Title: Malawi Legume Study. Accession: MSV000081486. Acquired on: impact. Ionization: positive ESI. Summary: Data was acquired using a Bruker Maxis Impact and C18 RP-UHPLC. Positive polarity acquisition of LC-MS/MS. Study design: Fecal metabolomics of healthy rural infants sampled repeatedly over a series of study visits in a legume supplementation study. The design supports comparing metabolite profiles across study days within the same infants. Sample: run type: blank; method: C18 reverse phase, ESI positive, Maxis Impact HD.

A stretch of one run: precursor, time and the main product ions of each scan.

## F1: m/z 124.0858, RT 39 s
m/z 84.058 = 5; 90.944 = 5; 97.064 = 7; 102.970 = 14; 107.984 = 5; 111.017 = 5; 114.019 = 7; 124.087 = 100.

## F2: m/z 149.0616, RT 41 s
m/z 93.067 = 5; 99.003 = 8; 105.036 = 11; 107.069 = 8; 132.005 = 9; 146.028 = 7; 149.061 = 100.

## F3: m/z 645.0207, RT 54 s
m/z 269.922 = 15; 292.893 = 16; 300.939 = 9; 311.926 = 16; 311.952 = 13; 324.937 = 11; 340.747 = 12; 349.010 = 9; 361.199 = 12; 375.058 = 8; 406.822 = 9; 453.888 = 11; 496.817 = 12; 508.030 = 9; 519.416 = 13; 523.047 = 9; 526.889 = 11; 529.367 = 16; 593.803 = 10; 599.137 = 8; 603.003 = 12; 603.046 = 9; 613.711 = 9; 616.504 = 13; 622.027 = 9; 623.018 = 12; 643.418 = 9; 645.012 = 100.

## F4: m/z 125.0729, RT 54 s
m/z 84.045 = 8; 84.079 = 13; 84.959 = 100; 102.970 = 16; 108.035 = 8; 125.072 = 21.

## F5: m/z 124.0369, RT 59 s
m/z 84.958 = 83; 90.946 = 72; 124.040 = 100.

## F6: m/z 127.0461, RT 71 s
m/z 84.959 = 100; 85.085 = 14; 97.989 = 37; 99.043 = 20; 102.969 = 40; 109.026 = 16; 110.060 = 13; 120.979 = 13.

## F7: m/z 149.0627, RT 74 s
m/z 80.944 = 8; 80.991 = 5; 105.033 = 15; 106.071 = 4; 116.998 = 5; 126.011 = 5; 128.021 = 5; 132.002 = 14; 145.038 = 6; 149.061 = 100.

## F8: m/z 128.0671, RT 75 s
m/z 78.996 = 100; 84.033 = 83; 100.031 = 93; 100.074 = 63; 109.029 = 70; 114.966 = 97.

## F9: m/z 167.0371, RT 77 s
m/z 84.959 = 100; 101.059 = 5; 102.967 = 25; 120.981 = 26; 124.089 = 12; 125.984 = 6; 133.010 = 7; 141.070 = 7; 143.997 = 22; 150.062 = 7; 161.020 = 8; 162.009 = 22.

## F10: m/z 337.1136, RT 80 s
m/z 151.067 = 55; 166.961 = 93; 185.198 = 69; 234.982 = 57; 247.065 = 50; 261.023 = 100; 313.196 = 50; 313.218 = 83; 327.071 = 52; 335.215 = 43.

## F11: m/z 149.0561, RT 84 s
m/z 95.047 = 6; 97.005 = 6; 105.034 = 16; 115.040 = 5; 128.029 = 7; 130.010 = 10; 130.085 = 6; 131.066 = 6; 131.998 = 14; 149.060 = 100.

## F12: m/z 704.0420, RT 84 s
m/z 83.020 = 8; 84.960 = 9; 117.018 = 7; 228.969 = 10; 253.913 = 9; 290.961 = 11; 293.011 = 6; 303.227 = 7; 312.922 = 9; 331.852 = 6; 351.417 = 7; 353.007 = 7; 393.967 = 7; 406.285 = 7; 431.819 = 8; 447.244 = 8; 448.005 = 8; 501.515 = 6; 539.015 = 9; 548.391 = 7; 582.804 = 7; 596.875 = 12; 602.027 = 25; 622.031 = 12; 644.008 = 100; 644.882 = 12; 645.011 = 21; 645.029 = 26.

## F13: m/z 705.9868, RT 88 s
m/z 152.022 = 7; 191.065 = 7; 201.859 = 8; 225.901 = 7; 275.033 = 8; 283.988 = 8; 327.034 = 7; 339.107 = 11; 339.194 = 6; 342.999 = 6; 345.911 = 6; 358.006 = 6; 395.979 = 7; 426.939 = 6; 434.077 = 12; 456.960 = 7; 531.039 = 8; 540.006 = 7; 547.140 = 8; 576.893 = 6; 581.765 = 10; 602.015 = 19; 606.843 = 6; 616.646 = 6; 622.034 = 19; 644.006 = 100; 645.017 = 30; 646.038 = 6.

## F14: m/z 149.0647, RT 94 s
m/z 106.075 = 77; 121.064 = 80; 127.040 = 100; 144.991 = 89.

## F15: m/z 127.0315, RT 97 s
m/z 82.065 = 32; 84.958 = 100; 98.017 = 33; 102.971 = 28; 109.029 = 32; 110.061 = 35; 114.037 = 31.

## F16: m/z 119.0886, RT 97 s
m/z 118.086 = 100; 119.055 = 4; 119.089 = 13.

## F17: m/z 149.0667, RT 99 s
m/z 95.085 = 67; 97.968 = 64; 105.030 = 100; 120.024 = 72; 132.005 = 74; 135.038 = 85; 138.037 = 87; 139.036 = 56.

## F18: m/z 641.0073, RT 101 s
m/z 208.014 = 80; 224.955 = 46; 308.919 = 46; 337.133 = 89; 352.942 = 46; 360.879 = 49; 401.327 = 77; 412.802 = 60; 423.407 = 77; 433.101 = 100; 438.747 = 54; 457.980 = 63; 460.137 = 60; 477.989 = 49; 481.411 = 97; 484.502 = 71; 491.830 = 60; 499.386 = 46; 500.933 = 46; 507.955 = 63; 524.424 = 100; 524.973 = 46; 539.987 = 83; 561.999 = 91; 622.033 = 60.

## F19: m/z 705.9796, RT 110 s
m/z 84.079 = 4; 126.055 = 4; 221.044 = 5; 229.001 = 4; 244.922 = 4; 269.058 = 5; 282.851 = 6; 397.788 = 4; 447.049 = 4; 464.149 = 6; 501.294 = 5; 508.960 = 4; 516.045 = 5; 518.023 = 4; 523.471 = 5; 547.399 = 4; 559.324 = 5; 572.921 = 7; 593.953 = 4; 606.367 = 4; 615.826 = 4; 622.038 = 5; 626.926 = 5; 644.013 = 100; 644.949 = 6; 645.016 = 31; 703.992 = 5; 705.975 = 14.

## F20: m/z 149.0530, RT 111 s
m/z 122.021 = 62; 130.082 = 47; 132.001 = 100; 137.022 = 66; 146.032 = 47; 147.006 = 77.

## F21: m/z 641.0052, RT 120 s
m/z 181.992 = 72; 219.948 = 52; 280.990 = 72; 285.022 = 55; 314.866 = 83; 319.191 = 52; 337.210 = 55; 340.945 = 50; 351.040 = 55; 376.941 = 63; 406.896 = 52; 413.021 = 65; 417.201 = 52; 438.422 = 55; 464.123 = 65; 476.899 = 67; 501.378 = 67; 515.188 = 50; 532.151 = 52; 548.051 = 55; 574.140 = 55; 582.041 = 48; 599.920 = 52; 601.993 = 50; 603.039 = 48; 622.036 = 100; 623.035 = 50; 638.030 = 52.

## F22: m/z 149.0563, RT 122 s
m/z 103.044 = 45; 105.036 = 100.

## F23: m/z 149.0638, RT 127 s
m/z 80.944 = 7; 80.988 = 7; 81.036 = 5; 100.051 = 6; 105.034 = 15; 108.988 = 5; 116.001 = 7; 121.027 = 6; 129.980 = 5; 130.006 = 9; 131.086 = 15; 138.033 = 8; 149.060 = 100.

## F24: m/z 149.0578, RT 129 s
m/z 105.029 = 12; 105.046 = 8; 122.021 = 21; 126.034 = 6; 130.085 = 14; 132.069 = 13; 138.007 = 8; 138.038 = 14; 139.016 = 10; 149.060 = 100.

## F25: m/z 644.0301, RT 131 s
m/z 177.018 = 25; 192.881 = 18; 270.809 = 19; 285.326 = 14; 285.855 = 18; 344.108 = 18; 358.889 = 18; 402.877 = 19; 406.208 = 14; 453.941 = 18; 456.957 = 15; 463.926 = 16; 468.972 = 16; 500.098 = 18; 518.006 = 14; 521.975 = 16; 547.086 = 19; 551.439 = 17; 558.470 = 14; 582.018 = 19; 585.194 = 16; 602.046 = 29; 619.995 = 15; 622.024 = 28; 641.004 = 100; 641.294 = 18; 641.536 = 16; 641.993 = 45.

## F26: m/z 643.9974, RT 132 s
m/z 102.967 = 14; 257.051 = 16; 269.959 = 17; 273.982 = 17; 281.116 = 17; 288.888 = 16; 290.922 = 14; 298.004 = 23; 304.890 = 14; 324.923 = 15; 369.406 = 15; 372.954 = 13; 383.858 = 16; 386.872 = 14; 468.955 = 14; 531.960 = 13; 578.372 = 17; 578.941 = 16; 585.840 = 14; 592.025 = 14; 593.513 = 17; 597.442 = 14; 602.034 = 57; 637.921 = 16; 641.003 = 100; 641.427 = 14; 641.503 = 36; 642.003 = 22.

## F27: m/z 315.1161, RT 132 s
m/z 105.034 = 17; 111.114 = 4; 117.993 = 7; 140.922 = 6; 148.956 = 4; 149.061 = 100; 150.062 = 10; 159.014 = 5; 166.028 = 4; 171.001 = 6; 183.001 = 4; 183.100 = 7; 192.908 = 6; 201.008 = 4; 201.056 = 6; 205.045 = 7; 206.035 = 6; 209.905 = 4; 219.054 = 5; 250.939 = 4; 257.246 = 4; 259.171 = 6; 267.035 = 5; 267.209 = 4; 271.999 = 7; 277.890 = 4; 280.161 = 5; 296.872 = 6.

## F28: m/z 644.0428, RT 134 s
m/z 244.930 = 23; 250.955 = 23; 279.009 = 24; 298.896 = 31; 310.938 = 28; 330.926 = 22; 337.103 = 29; 344.945 = 39; 359.067 = 20; 412.007 = 26; 432.896 = 34; 458.216 = 22; 458.532 = 34; 462.909 = 23; 483.321 = 33; 510.987 = 39; 513.896 = 29; 542.014 = 20; 560.126 = 100; 561.115 = 20; 563.008 = 23; 567.301 = 20; 598.082 = 26; 602.029 = 57; 604.025 = 25; 607.907 = 24; 641.012 = 86; 641.518 = 25.

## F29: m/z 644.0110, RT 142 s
m/z 158.082 = 6; 158.992 = 6; 198.104 = 4; 240.977 = 5; 316.132 = 4; 320.099 = 5; 338.402 = 5; 352.058 = 5; 355.043 = 6; 366.311 = 4; 416.880 = 5; 420.099 = 4; 431.965 = 4; 437.972 = 4; 446.051 = 5; 484.803 = 6; 498.546 = 4; 503.373 = 5; 537.018 = 7; 541.173 = 5; 571.894 = 5; 579.909 = 4; 602.054 = 6; 618.200 = 5; 641.000 = 14; 641.507 = 9; 642.000 = 9; 644.009 = 100.

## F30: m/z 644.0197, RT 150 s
m/z 237.014 = 31; 242.016 = 20; 303.037 = 25; 313.132 = 19; 334.247 = 18; 346.041 = 23; 359.238 = 18; 371.848 = 18; 371.968 = 18; 374.947 = 20; 400.172 = 18; 406.844 = 19; 414.271 = 18; 421.819 = 27; 443.405 = 27; 498.992 = 24; 509.314 = 31; 538.995 = 19; 543.481 = 27; 560.220 = 22; 562.026 = 26; 584.675 = 18; 602.023 = 40; 602.875 = 22; 603.024 = 22; 640.990 = 100; 641.502 = 59; 642.520 = 22.

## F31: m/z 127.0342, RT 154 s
m/z 84.960 = 100; 90.947 = 56; 102.971 = 73; 109.028 = 38; 121.981 = 58; 122.984 = 51.

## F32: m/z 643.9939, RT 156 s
m/z 83.017 = 19; 141.128 = 17; 194.129 = 16; 226.948 = 17; 247.938 = 26; 265.953 = 26; 303.955 = 24; 393.007 = 21; 413.937 = 17; 414.963 = 17; 446.913 = 17; 457.062 = 18; 482.215 = 20; 495.888 = 19; 496.776 = 18; 502.937 = 20; 502.980 = 23; 531.976 = 17; 541.992 = 19; 577.979 = 17; 602.023 = 39; 608.182 = 19; 637.028 = 22; 640.793 = 20; 641.009 = 100; 641.500 = 18; 642.017 = 26; 642.350 = 17.

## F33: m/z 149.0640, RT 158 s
m/z 84.958 = 48; 105.034 = 100; 107.021 = 67; 125.046 = 81; 130.006 = 67; 132.003 = 95.

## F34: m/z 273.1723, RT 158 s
m/z 150.138 = 15; 155.001 = 10; 168.858 = 8; 198.992 = 5; 208.029 = 9; 213.046 = 10; 228.084 = 6; 239.016 = 12; 243.032 = 6; 254.151 = 6; 254.253 = 5; 271.279 = 6; 273.170 = 100.

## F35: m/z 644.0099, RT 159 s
m/z 126.030 = 2; 228.952 = 2; 246.918 = 3; 260.085 = 2; 272.145 = 3; 340.157 = 2; 356.892 = 3; 437.973 = 3; 499.751 = 3; 510.056 = 2; 513.492 = 4; 516.135 = 3; 541.988 = 3; 545.677 = 2; 548.061 = 2; 558.868 = 3; 578.466 = 3; 579.974 = 3; 602.032 = 6; 605.755 = 3; 622.029 = 4; 635.062 = 3; 635.338 = 3; 635.727 = 2; 641.006 = 11; 641.507 = 6; 642.002 = 3; 644.008 = 100.

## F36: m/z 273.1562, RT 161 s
m/z 167.139 = 33; 172.053 = 53; 190.053 = 43; 190.102 = 57; 201.127 = 59; 204.102 = 37; 208.963 = 41; 230.147 = 71; 255.158 = 47; 256.269 = 61; 264.963 = 47; 265.058 = 41; 268.036 = 59; 268.928 = 100; 271.140 = 39; 271.247 = 35.

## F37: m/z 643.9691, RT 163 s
m/z 120.080 = 22; 162.050 = 32; 228.986 = 23; 258.879 = 32; 300.029 = 37; 304.978 = 28; 337.117 = 23; 356.918 = 32; 365.973 = 32; 374.893 = 22; 393.475 = 27; 431.841 = 22; 447.095 = 23; 461.965 = 23; 484.084 = 27; 494.986 = 40; 504.836 = 22; 511.139 = 34; 524.038 = 32; 566.907 = 23; 573.387 = 27; 579.867 = 23; 602.023 = 51; 605.273 = 23; 621.439 = 24; 622.030 = 26; 640.999 = 100; 641.479 = 24.

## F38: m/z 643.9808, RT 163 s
m/z 172.991 = 42; 222.053 = 48; 254.115 = 32; 284.834 = 50; 301.104 = 40; 310.981 = 37; 321.130 = 42; 332.877 = 32; 338.393 = 38; 352.928 = 33; 359.877 = 37; 380.768 = 37; 387.888 = 32; 397.148 = 33; 402.755 = 60; 427.035 = 75; 453.990 = 33; 523.009 = 40; 529.980 = 50; 559.005 = 50; 566.071 = 35; 601.807 = 42; 602.030 = 38; 617.701 = 37; 617.968 = 42; 622.016 = 33; 640.987 = 100; 642.004 = 55.

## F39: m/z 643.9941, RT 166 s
m/z 170.968 = 16; 188.003 = 16; 229.061 = 19; 241.902 = 15; 259.981 = 18; 301.033 = 15; 328.988 = 14; 334.845 = 18; 349.008 = 15; 349.976 = 17; 362.196 = 17; 394.178 = 15; 409.989 = 14; 440.473 = 18; 502.512 = 19; 513.186 = 18; 537.588 = 15; 538.484 = 19; 540.018 = 19; 549.557 = 17; 558.029 = 18; 577.060 = 24; 586.999 = 16; 589.538 = 15; 602.021 = 39; 622.019 = 25; 641.011 = 100; 641.286 = 20.

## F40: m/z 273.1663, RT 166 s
m/z 123.079 = 9; 124.083 = 8; 137.061 = 5; 158.095 = 11; 160.039 = 7; 170.022 = 11; 215.090 = 6; 223.002 = 11; 224.091 = 8; 225.936 = 6; 249.038 = 7; 252.971 = 7; 273.169 = 100.

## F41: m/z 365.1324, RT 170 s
m/z 89.058 = 8; 136.061 = 9; 143.983 = 5; 151.041 = 9; 181.025 = 10; 191.042 = 5; 196.001 = 10; 196.881 = 9; 207.996 = 12; 223.027 = 9; 243.098 = 13; 261.943 = 7; 263.041 = 10; 265.022 = 7; 308.224 = 7; 312.895 = 6; 339.221 = 10; 365.133 = 100.

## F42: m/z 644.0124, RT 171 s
m/z 149.064 = 3; 159.004 = 2; 294.938 = 2; 329.100 = 3; 337.211 = 2; 340.905 = 2; 364.874 = 3; 384.344 = 2; 395.958 = 2; 427.069 = 3; 442.117 = 3; 450.857 = 2; 450.906 = 4; 454.306 = 2; 517.255 = 4; 519.633 = 3; 520.063 = 3; 537.999 = 3; 552.343 = 3; 568.264 = 2; 602.031 = 4; 625.169 = 2; 628.129 = 3; 641.013 = 13; 641.079 = 3; 641.496 = 5; 642.012 = 3; 644.014 = 100.

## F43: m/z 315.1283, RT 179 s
m/z 74.997 = 7; 95.086 = 8; 105.036 = 16; 108.081 = 4; 140.046 = 6; 149.060 = 100; 150.013 = 8; 150.062 = 14; 158.933 = 5; 158.968 = 5; 159.002 = 6; 165.098 = 4; 198.999 = 4; 215.062 = 6; 222.075 = 4; 224.046 = 4; 227.060 = 5; 240.111 = 6; 241.086 = 5; 247.079 = 10; 249.058 = 4; 250.945 = 4; 256.268 = 7; 279.204 = 4; 284.988 = 5; 293.039 = 6; 312.898 = 4; 315.132 = 6.

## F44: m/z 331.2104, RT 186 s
m/z 111.889 = 4; 149.022 = 4; 149.060 = 100; 149.133 = 4; 150.063 = 6; 151.010 = 6; 154.935 = 4; 175.122 = 4; 184.019 = 4; 186.091 = 5; 211.113 = 5; 224.036 = 5; 232.059 = 4; 245.078 = 4; 248.901 = 5; 261.948 = 6; 263.069 = 4; 264.318 = 4; 265.045 = 8; 267.333 = 4; 269.112 = 6; 289.100 = 5; 303.103 = 6; 324.947 = 4; 326.966 = 5; 327.250 = 5; 329.206 = 11; 331.208 = 86.

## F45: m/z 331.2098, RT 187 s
m/z 82.943 = 3; 86.096 = 3; 113.058 = 3; 135.076 = 3; 140.073 = 3; 149.059 = 48; 181.077 = 3; 186.121 = 3; 201.007 = 3; 208.109 = 3; 210.029 = 5; 214.057 = 3; 222.941 = 2; 246.924 = 5; 266.957 = 2; 269.071 = 2; 271.093 = 3; 273.104 = 8; 282.977 = 4; 286.931 = 3; 295.141 = 4; 295.187 = 2; 313.200 = 2; 318.038 = 4; 324.893 = 2; 325.062 = 3; 329.195 = 17; 331.208 = 100.

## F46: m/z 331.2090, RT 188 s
m/z 91.000 = 2; 95.018 = 2; 136.925 = 2; 139.074 = 2; 145.103 = 2; 149.063 = 10; 176.017 = 2; 194.029 = 1; 203.056 = 1; 204.028 = 2; 207.133 = 3; 227.006 = 2; 237.040 = 1; 242.066 = 2; 247.079 = 1; 252.065 = 2; 256.926 = 2; 262.886 = 2; 265.255 = 1; 272.213 = 1; 279.040 = 1; 287.125 = 2; 291.945 = 2; 303.053 = 2; 325.145 = 1; 329.103 = 2; 329.191 = 14; 331.209 = 100.

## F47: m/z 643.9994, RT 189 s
m/z 124.961 = 4; 154.060 = 5; 213.964 = 5; 226.132 = 6; 234.868 = 5; 246.923 = 4; 276.084 = 4; 280.116 = 4; 309.037 = 6; 328.300 = 4; 338.855 = 4; 396.299 = 4; 396.903 = 4; 397.114 = 5; 412.185 = 5; 437.992 = 4; 454.773 = 4; 468.064 = 4; 475.943 = 8; 483.956 = 6; 524.639 = 4; 536.962 = 7; 538.119 = 6; 603.026 = 11; 616.920 = 5; 622.022 = 5; 640.961 = 5; 644.007 = 100.

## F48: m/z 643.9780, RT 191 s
m/z 145.043 = 46; 179.063 = 37; 210.987 = 63; 230.978 = 42; 254.862 = 42; 258.934 = 37; 281.951 = 37; 284.920 = 44; 303.039 = 44; 325.810 = 42; 329.119 = 61; 353.027 = 54; 380.999 = 42; 438.992 = 49; 454.959 = 40; 505.007 = 37; 505.788 = 42; 540.011 = 86; 563.173 = 40; 573.929 = 42; 583.897 = 42; 602.013 = 100; 607.171 = 37; 622.173 = 40; 633.165 = 58; 639.133 = 60; 641.009 = 44; 641.361 = 42.

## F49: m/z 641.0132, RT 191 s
m/z 125.036 = 61; 129.148 = 39; 177.019 = 57; 190.930 = 49; 217.041 = 43; 237.020 = 43; 237.968 = 71; 284.858 = 51; 297.943 = 49; 329.955 = 63; 393.973 = 43; 414.964 = 41; 439.137 = 43; 443.415 = 67; 467.084 = 65; 482.021 = 51; 488.872 = 41; 513.956 = 43; 534.438 = 51; 541.999 = 41; 545.420 = 63; 558.005 = 53; 582.011 = 57; 584.078 = 51; 584.620 = 41; 602.023 = 61; 622.372 = 43; 627.063 = 100.

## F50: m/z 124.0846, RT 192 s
m/z 79.057 = 5; 81.040 = 5; 83.058 = 6; 124.087 = 100.

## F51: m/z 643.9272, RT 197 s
m/z 129.056 = 29; 251.146 = 20; 256.928 = 23; 294.957 = 23; 310.993 = 18; 326.929 = 19; 337.105 = 24; 342.876 = 17; 347.055 = 19; 353.957 = 16; 368.888 = 18; 383.885 = 18; 385.171 = 17; 412.816 = 16; 424.024 = 20; 429.984 = 22; 436.037 = 19; 482.925 = 19; 484.873 = 30; 499.202 = 18; 510.970 = 22; 531.887 = 20; 539.437 = 21; 596.893 = 16; 602.032 = 33; 638.182 = 18; 641.009 = 100; 641.958 = 26.
